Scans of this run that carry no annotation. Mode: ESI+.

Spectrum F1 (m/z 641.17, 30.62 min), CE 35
peak_mz    abundance
333.12     1.000
358.23     0.035
444.22     0.032
462.07     0.033
477.12     0.036
478.26     0.174
479.15     0.442
495.12     0.197
597.13     0.035
605.35     0.031
613.34     0.043
623.21     0.146

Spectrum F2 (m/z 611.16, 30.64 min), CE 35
peak_mz    abundance
195.08     0.138
196.10     0.055
236.23     0.062
237.27     0.039
303.16     0.900
365.25     0.057
366.23     0.122
367.25     0.032
368.22     0.073
369.22     0.093
397.25     0.440
398.28     1.000
399.26     0.140
435.34     0.030
436.26     0.058
437.19     0.119
448.27     0.458
449.24     0.949
450.21     0.180
465.00     0.206
543.22     0.035
578.25     0.308
579.34     0.081
592.21     0.037
593.21     0.061

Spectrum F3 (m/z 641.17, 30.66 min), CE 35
peak_mz    abundance
333.08     1.000
444.15     0.044
477.09     0.041
478.26     0.155
479.24     0.387
494.99     0.195
595.13     0.041
597.17     0.039
623.31     0.159

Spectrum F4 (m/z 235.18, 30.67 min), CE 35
peak_mz    abundance
86.06      1.000

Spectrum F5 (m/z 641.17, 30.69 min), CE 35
peak_mz    abundance
333.12     1.000
444.00     0.031
477.39     0.043
478.27     0.154
479.10     0.376
494.92     0.159
595.11     0.051
613.34     0.034
623.18     0.168

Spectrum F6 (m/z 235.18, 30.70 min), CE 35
peak_mz    abundance
86.08      1.000

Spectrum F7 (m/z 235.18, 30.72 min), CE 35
peak_mz    abundance
86.09      1.000

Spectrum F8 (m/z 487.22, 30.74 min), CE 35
peak_mz    abundance
203.09     0.070
251.22     0.086
259.18     0.206
307.23     0.047
325.19     1.000
326.25     0.040

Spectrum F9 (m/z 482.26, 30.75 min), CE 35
peak_mz    abundance
283.04     0.043
285.28     0.544
289.12     0.052
320.12     0.160
325.18     0.060
326.29     0.034
340.83     0.036
393.23     0.039
401.03     0.197
411.15     0.042
421.91     0.049
422.65     0.034
427.28     0.061
429.29     0.854
436.34     0.061
438.07     0.062
439.54     0.041
446.28     0.117
447.13     0.808
454.18     0.070
455.31     0.046
458.65     0.067
463.26     0.118
464.21     1.000
465.04     0.200
466.16     0.045
467.84     0.033
473.42     0.096

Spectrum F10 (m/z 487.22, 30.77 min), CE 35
peak_mz    abundance
203.09     0.058
251.22     0.068
259.14     0.200
307.21     0.048
325.19     1.000
326.35     0.031
469.14     0.032

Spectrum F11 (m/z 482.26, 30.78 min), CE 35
peak_mz    abundance
252.81     0.040
285.15     0.677
289.18     0.035
320.23     0.077
397.11     0.040
401.20     0.174
411.30     0.044
418.30     0.031
420.12     0.034
422.43     0.039
423.19     0.049
429.29     1.000
436.26     0.045
437.09     0.035
438.25     0.075
441.01     0.066
445.55     0.056
446.61     0.474
447.23     0.871
450.35     0.043
464.17     0.787
464.99     0.245
468.09     0.033
473.25     0.068

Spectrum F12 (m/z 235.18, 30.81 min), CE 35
peak_mz    abundance
86.08      1.000

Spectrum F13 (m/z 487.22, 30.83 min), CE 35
peak_mz    abundance
203.12     0.079
251.14     0.084
259.17     0.205
307.16     0.065
325.21     1.000
326.32     0.068
469.26     0.034

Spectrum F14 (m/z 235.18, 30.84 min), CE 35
peak_mz    abundance
86.08      1.000

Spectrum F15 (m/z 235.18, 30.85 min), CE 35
peak_mz    abundance
86.07      1.000

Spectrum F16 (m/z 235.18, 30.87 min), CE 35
peak_mz    abundance
86.08      1.000

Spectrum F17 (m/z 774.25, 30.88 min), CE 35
peak_mz    abundance
279.13     0.070
285.13     0.634
295.14     0.063
303.20     0.285
309.22     0.313
321.14     0.060
327.14     0.508
333.13     0.109
351.21     1.000
369.16     0.412
375.22     0.360
393.23     0.466
417.11     0.139
435.24     0.104
437.23     0.257
443.02     0.057
455.07     0.311
461.13     0.136
473.02     0.399
479.04     0.316
491.04     0.162
497.02     0.344
509.01     0.255
515.19     0.104
521.02     0.148
532.95     0.069
539.04     0.199
556.96     0.103
563.15     0.102
581.18     0.188
599.20     0.195
649.18     0.059
667.12     0.102
685.11     0.168
703.03     0.182
721.09     0.076

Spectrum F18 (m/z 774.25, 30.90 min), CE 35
peak_mz    abundance
279.10     0.060
285.13     0.617
295.22     0.067
303.10     0.267
307.18     0.076
309.24     0.283
321.15     0.065
327.12     0.502
333.24     0.094
351.12     1.000
369.15     0.374
375.19     0.354
393.24     0.476
417.23     0.138
435.26     0.080
437.15     0.250
455.15     0.309
461.09     0.137
473.01     0.417
479.10     0.262
490.99     0.132
497.02     0.346
509.15     0.225
514.96     0.140
521.07     0.152
532.99     0.069
539.17     0.158
556.97     0.104
563.17     0.122
581.15     0.192
599.13     0.167
667.21     0.077
685.03     0.157
703.12     0.166
738.92     0.061
757.01     0.070

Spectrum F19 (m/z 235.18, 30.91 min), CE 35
peak_mz    abundance
86.09      1.000

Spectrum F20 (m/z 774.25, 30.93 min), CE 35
peak_mz    abundance
279.30     0.062
285.07     0.619
303.20     0.266
307.22     0.070
309.14     0.282
321.13     0.056
327.18     0.478
333.11     0.101
351.18     1.000
369.21     0.428
375.16     0.319
393.17     0.402
417.22     0.139
435.24     0.086
437.17     0.249
443.06     0.053
455.03     0.324
461.11     0.138
473.09     0.405
479.06     0.261
490.99     0.106
497.07     0.334
508.97     0.233
515.18     0.105
521.07     0.139
539.05     0.180
557.08     0.082
563.27     0.082
581.18     0.214
599.19     0.193
649.16     0.078
667.24     0.086
685.20     0.127
703.05     0.135
720.97     0.060
756.92     0.091

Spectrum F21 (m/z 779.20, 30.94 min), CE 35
peak_mz    abundance
487.20     0.163
531.19     0.293
649.35     0.064
691.21     0.943
693.30     0.131
735.19     1.000

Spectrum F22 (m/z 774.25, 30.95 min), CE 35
peak_mz    abundance
285.13     0.612
295.24     0.059
303.13     0.281
309.22     0.333
327.21     0.473
333.14     0.096
351.21     1.000
369.13     0.451
375.19     0.343
393.15     0.410
417.18     0.144
435.20     0.091
437.20     0.254
443.14     0.060
455.05     0.324
461.21     0.112
473.04     0.370
479.07     0.265
491.00     0.165
497.06     0.321
503.20     0.063
509.07     0.226
515.08     0.138
521.14     0.170
533.05     0.060
539.03     0.139
557.09     0.115
563.16     0.103
581.18     0.161
599.21     0.162
649.09     0.065
667.12     0.083
685.13     0.166
703.02     0.175
720.95     0.074
756.95     0.066

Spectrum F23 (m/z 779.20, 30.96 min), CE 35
peak_mz    abundance
487.24     0.143
531.26     0.292
649.26     0.052
691.22     0.875
693.19     0.120
735.22     1.000

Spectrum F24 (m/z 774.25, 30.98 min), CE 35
peak_mz    abundance
279.24     0.064
285.10     0.561
295.18     0.060
303.24     0.250
307.13     0.084
309.19     0.290
321.09     0.069
327.18     0.470
333.13     0.101
351.24     1.000
369.10     0.374
375.24     0.303
393.12     0.412
417.22     0.134
435.20     0.093
437.13     0.223
455.08     0.270
461.15     0.127
473.09     0.388
479.00     0.254
491.01     0.136
497.08     0.310
509.00     0.214
515.17     0.107
520.94     0.127
532.99     0.059
539.20     0.123
557.01     0.095
563.25     0.101
581.23     0.153
599.12     0.148
649.06     0.061
667.12     0.108
685.05     0.138
703.05     0.128
757.00     0.088

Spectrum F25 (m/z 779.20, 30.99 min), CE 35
peak_mz    abundance
487.19     0.178
531.25     0.321
649.23     0.051
691.24     0.904
693.18     0.126
735.19     1.000

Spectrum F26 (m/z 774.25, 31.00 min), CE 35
peak_mz    abundance
285.09     0.595
295.24     0.060
303.10     0.224
307.14     0.075
309.18     0.274
321.21     0.075
327.23     0.523
333.23     0.082
351.21     1.000
369.15     0.372
375.18     0.280
393.14     0.429
417.24     0.116
435.22     0.078
437.21     0.224
455.08     0.288
461.03     0.146
473.08     0.370
478.99     0.263
490.97     0.140
497.06     0.317
509.13     0.200
515.14     0.106
521.19     0.128
539.09     0.169
557.05     0.107
563.24     0.095
574.95     0.067
581.21     0.170
599.17     0.167
649.19     0.058
667.25     0.091
685.06     0.172
703.18     0.128
721.01     0.070
756.88     0.083

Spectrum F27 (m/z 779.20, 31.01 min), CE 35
peak_mz    abundance
487.25     0.154
531.16     0.325
649.24     0.052
691.27     0.930
693.23     0.127
735.17     1.000

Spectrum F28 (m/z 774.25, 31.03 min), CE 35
peak_mz    abundance
279.12     0.061
285.11     0.702
303.19     0.283
307.08     0.067
309.22     0.295
321.13     0.060
327.16     0.542
333.27     0.104
339.18     0.066
351.17     1.000
369.14     0.422
375.25     0.387
393.21     0.523
417.22     0.150
419.13     0.061
435.25     0.071
437.11     0.260
455.07     0.312
461.14     0.154
473.00     0.420
479.08     0.318
491.15     0.132
497.09     0.301
509.02     0.239
515.17     0.146
521.13     0.156
539.07     0.205
556.95     0.091
563.26     0.109
581.22     0.194
599.12     0.196
667.14     0.133
685.11     0.129
703.08     0.124
721.02     0.071
757.01     0.071

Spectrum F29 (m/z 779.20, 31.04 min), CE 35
peak_mz    abundance
487.20     0.173
531.18     0.345
649.25     0.057
691.25     0.982
693.22     0.135
735.17     1.000

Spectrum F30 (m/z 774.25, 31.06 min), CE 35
peak_mz    abundance
285.19     0.617
303.11     0.312
307.14     0.092
309.18     0.320
321.25     0.054
327.21     0.558
333.25     0.097
351.13     1.000
369.14     0.428
375.18     0.358
393.15     0.477
417.22     0.106
419.14     0.056
435.23     0.105
437.21     0.232
455.08     0.354
461.07     0.144
473.08     0.448
479.03     0.287
491.01     0.145
497.09     0.281
503.21     0.056
509.06     0.248
515.04     0.128
521.13     0.124
539.09     0.161
556.93     0.114
563.21     0.120
581.18     0.191
599.21     0.202
649.13     0.071
667.08     0.091
685.04     0.158
703.02     0.138
720.99     0.074
757.04     0.073

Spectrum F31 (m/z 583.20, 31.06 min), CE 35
peak_mz    abundance
301.17     0.145
325.20     0.124
337.25     0.062
349.02     0.033
355.11     0.042
367.08     0.182
385.22     0.103
403.15     0.485
407.41     0.045
415.12     0.058
421.10     1.000
427.08     0.047
445.11     0.145
463.10     0.047
469.15     0.142
511.22     0.126
529.17     0.127
539.29     0.036
547.08     0.658
565.11     0.547

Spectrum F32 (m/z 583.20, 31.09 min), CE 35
peak_mz    abundance
283.12     0.037
301.15     0.162
325.17     0.157
337.17     0.061
367.20     0.113
385.11     0.093
403.09     0.459
415.22     0.039
421.02     1.000
427.06     0.034
445.11     0.123
462.96     0.061
469.11     0.087
499.04     0.041
511.11     0.121
529.11     0.073
539.25     0.030
547.21     0.450
565.05     0.393

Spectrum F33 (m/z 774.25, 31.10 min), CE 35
peak_mz    abundance
285.11     0.584
295.13     0.063
303.18     0.256
307.26     0.078
309.16     0.233
321.11     0.063
327.25     0.437
333.17     0.094
351.20     1.000
369.19     0.357
375.11     0.288
393.13     0.467
417.14     0.102
435.22     0.075
437.21     0.266
455.12     0.285
461.08     0.152
473.11     0.382
479.00     0.255
491.09     0.115
497.00     0.334
503.13     0.058
509.07     0.244
515.09     0.131
521.11     0.128
539.15     0.176
556.90     0.092
563.12     0.112
581.24     0.200
599.15     0.175
667.19     0.091
685.11     0.152
703.16     0.164
720.90     0.058
738.96     0.083
756.96     0.067

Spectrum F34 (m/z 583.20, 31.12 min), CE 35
peak_mz    abundance
259.08     0.032
283.25     0.041
301.18     0.151
325.23     0.155
337.20     0.046
355.07     0.042
367.17     0.144
385.10     0.090
403.17     0.476
421.11     1.000
445.16     0.125
462.81     0.035
469.26     0.078
481.25     0.032
499.14     0.039
511.14     0.086
529.16     0.130
547.21     0.507
565.07     0.336

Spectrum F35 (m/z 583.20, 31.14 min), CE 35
peak_mz    abundance
283.11     0.070
301.18     0.168
325.19     0.166
337.23     0.069
367.12     0.132
385.19     0.120
397.45     0.045
403.11     0.490
421.06     1.000
445.14     0.121
463.18     0.051
469.10     0.082
499.24     0.051
511.06     0.081
528.97     0.104
547.16     0.443
565.17     0.377

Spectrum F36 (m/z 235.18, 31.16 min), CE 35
peak_mz    abundance
86.08      1.000

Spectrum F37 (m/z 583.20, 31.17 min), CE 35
peak_mz    abundance
259.24     0.039
283.12     0.053
301.16     0.288
325.22     0.157
349.27     0.037
355.01     0.058
367.09     0.089
385.02     0.072
403.08     0.518
403.69     0.033
415.07     0.034
421.07     1.000
445.29     0.139
462.97     0.043
469.09     0.139
493.02     0.040
498.94     0.059
511.16     0.139
521.16     0.033
523.30     0.048
529.17     0.143
536.44     0.036
539.30     0.092
547.13     0.620
565.09     0.564

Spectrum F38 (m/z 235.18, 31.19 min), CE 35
peak_mz    abundance
86.07      1.000

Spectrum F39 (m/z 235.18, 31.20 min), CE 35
peak_mz    abundance
86.09      1.000

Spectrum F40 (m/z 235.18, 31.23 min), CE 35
peak_mz    abundance
86.10      1.000

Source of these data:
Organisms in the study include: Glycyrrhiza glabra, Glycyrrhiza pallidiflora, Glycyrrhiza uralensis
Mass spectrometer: LTQ-FT (Thermo Fisher Scientific)
Run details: tissue: leaf; organism: Glycyrrhiza glabra; isolate: KDRI2022_SE34_GG0001
Title: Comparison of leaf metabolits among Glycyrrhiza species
